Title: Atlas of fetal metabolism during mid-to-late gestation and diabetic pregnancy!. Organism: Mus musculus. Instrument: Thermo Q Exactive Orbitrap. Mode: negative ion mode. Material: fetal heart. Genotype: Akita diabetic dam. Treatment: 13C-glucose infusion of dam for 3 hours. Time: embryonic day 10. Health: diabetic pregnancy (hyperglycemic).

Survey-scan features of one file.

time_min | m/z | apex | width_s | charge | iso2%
23.41 | 376.8913 | 1.3e4 | 180 | - | -
23.47 | 414.8761 | 1.6e4 | 79 | - | -
23.47 | 94.9761 | 1.6e4 | 62 | - | -
23.53 | 114.9353 | 4.0e4 | 187 | - | -
23.59 | 182.9469 | 4.0e4 | 155 | - | -
23.59 | 184.9437 | 1.3e4 | 121 | - | -
23.65 | 182.9878 | 8.0e4 | 22 | - | -
23.65 | 95.0040 | 2.0e4 | 68 | - | -
23.65 | 166.1104 | 1.3e4 | 51 | - | -
23.71 | 182.9568 | 1.3e5 | 125 | - | -
23.71 | 357.8845 | 1.2e4 | 103 | - | -
23.77 | 335.9025 | 2.8e4 | 204 | - | -
23.77 | 186.9330 | 1.6e4 | 137 | - | -
23.77 | 169.0863 | 1.3e4 | 72 | - | -
23.77 | 166.0464 | 1.3e4 | 66 | - | -
23.83 | 336.8988 | 1.0e5 | 212 | 1 | -
23.83 | 182.9964 | 5.6e4 | 29 | - | -
23.83 | 396.0259 | 2.3e4 | 155 | - | -
23.83 | 436.8579 | 1.8e4 | 169 | - | -
23.83 | 166.0610 | 1.6e4 | 58 | - | -
23.89 | 79.9558 | 2.3e4 | 50 | - | -
23.89 | 94.9832 | 1.8e4 | 40 | - | -
23.89 | 518.8499 | 1.5e4 | 170 | - | -
23.95 | 183.0297 | 9.6e4 | 54 | - | -
23.95 | 182.9298 | 6.4e4 | 61 | - | -
23.95 | 359.8806 | 1.2e4 | 180 | - | -
24.01 | 182.8970 | 9.7e4 | 11 | - | -
24.01 | 94.9548 | 2.0e4 | 109 | - | -
24.01 | 166.0766 | 1.6e4 | 97 | - | -
24.07 | 135.9442 | 3.5e5 | 166 | 1 | 36
24.07 | 184.9375 | 4.1e4 | 78 | - | -
24.07 | 462.8546 | 1.3e4 | 213 | - | -
24.13 | 182.9880 | 1.0e5 | 25 | - | -
24.13 | 167.0531 | 1.7e4 | 120 | - | -
24.25 | 94.9919 | 7.0e4 | 47 | - | -
24.25 | 182.9431 | 2.1e4 | 43 | - | -
24.25 | 439.8762 | 1.6e4 | 156 | - | -
24.25 | 184.9724 | 1.3e4 | 36 | - | -
24.25 | 441.8721 | 1.2e4 | 134 | - | -
24.31 | 184.9889 | 4.0e4 | 36 | - | -
24.31 | 96.9838 | 2.9e4 | 168 | - | -
24.31 | 139.9372 | 2.1e4 | 161 | - | -
24.31 | 540.8321 | 1.3e4 | 180 | - | -
24.37 | 185.0291 | 2.3e4 | 51 | - | -
24.43 | 182.9552 | 1.3e5 | 157 | - | -
24.49 | 184.9521 | 3.8e4 | 101 | - | -
24.49 | 424.9130 | 1.6e4 | 166 | - | -
24.55 | 182.9310 | 7.4e4 | 95 | - | -
24.55 | 380.9059 | 5.4e4 | 191 | 1 | -
24.55 | 379.9094 | 3.2e4 | 159 | - | -
24.55 | 94.9698 | 2.5e4 | 36 | - | -
24.55 | 480.8652 | 1.9e4 | 109 | - | -
24.55 | 169.0862 | 1.5e4 | 40 | - | -
24.55 | 303.9283 | 1.2e4 | 77 | - | -
24.61 | 338.8956 | 1.6e4 | 162 | - | -
24.68 | 182.9974 | 6.4e4 | 131 | - | -
24.68 | 423.9165 | 1.2e4 | 120 | - | -
24.80 | 182.8979 | 1.2e5 | 73 | - | -
24.80 | 112.9845 | 4.1e4 | 342 | - | -
24.80 | 436.0386 | 1.3e4 | 149 | - | -
24.80 | 145.0861 | 1.3e4 | 69 | - | -
24.86 | 301.9319 | 2.2e4 | 181 | - | -
24.91 | 440.8727 | 3.4e4 | 170 | - | -
24.91 | 166.0609 | 1.7e4 | 26 | - | -
25.04 | 182.9908 | 1.2e5 | 141 | - | -
25.04 | 183.0283 | 1.2e5 | 40 | - | -
25.04 | 185.0268 | 4.1e4 | 44 | - | -
25.04 | 184.9520 | 3.7e4 | 40 | - | -
25.04 | 165.9969 | 1.9e4 | 131 | - | -
25.04 | 483.8831 | 1.4e4 | 134 | - | -
25.04 | 346.9355 | 1.4e4 | 102 | - | -
25.10 | 182.9354 | 1.4e5 | 40 | - | -
25.10 | 183.0309 | 9.9e4 | 18 | - | -
25.10 | 182.8992 | 6.8e4 | 14 | - | -
25.10 | 184.9319 | 4.5e4 | 40 | - | -
25.10 | 79.9558 | 2.4e4 | 40 | - | -
25.10 | 166.0293 | 2.3e4 | 44 | - | -
25.10 | 95.0046 | 1.6e4 | 87 | - | -
25.16 | 94.9918 | 3.8e4 | 14 | - | -
25.16 | 184.9850 | 1.3e4 | 44 | - | -
25.22 | 167.0530 | 1.9e4 | 40 | - | -
25.22 | 311.1621 | 1.3e4 | 29 | - | -
25.28 | 106.0400 | 6.0e4 | 14 | - | -
25.28 | 184.9526 | 3.7e4 | 51 | - | -
25.28 | 83.0239 | 1.8e4 | 40 | - | -
25.28 | 109.0396 | 1.6e4 | 37 | - | -
25.34 | 182.9879 | 1.2e5 | 40 | - | -
25.34 | 184.9873 | 3.9e4 | 91 | - | -
25.40 | 182.9555 | 1.2e5 | 58 | - | -
25.52 | 94.9918 | 4.7e4 | 33 | - | -
25.52 | 182.9798 | 3.8e4 | 98 | - | -
25.52 | 167.0529 | 2.2e4 | 29 | - | -
25.52 | 184.9957 | 1.6e4 | 87 | - | -
25.58 | 183.0029 | 1.3e4 | 22 | - | -
25.71 | 182.8993 | 5.8e4 | 21 | - | -
25.71 | 166.0611 | 1.8e4 | 14 | - | -
25.82 | 194.9056 | 1.4e4 | 135 | - | -
26.01 | 182.9991 | 5.2e4 | 36 | - | -
26.12 | 94.9919 | 3.4e4 | 53 | - | -
26.12 | 182.9265 | 2.3e4 | 43 | - | -
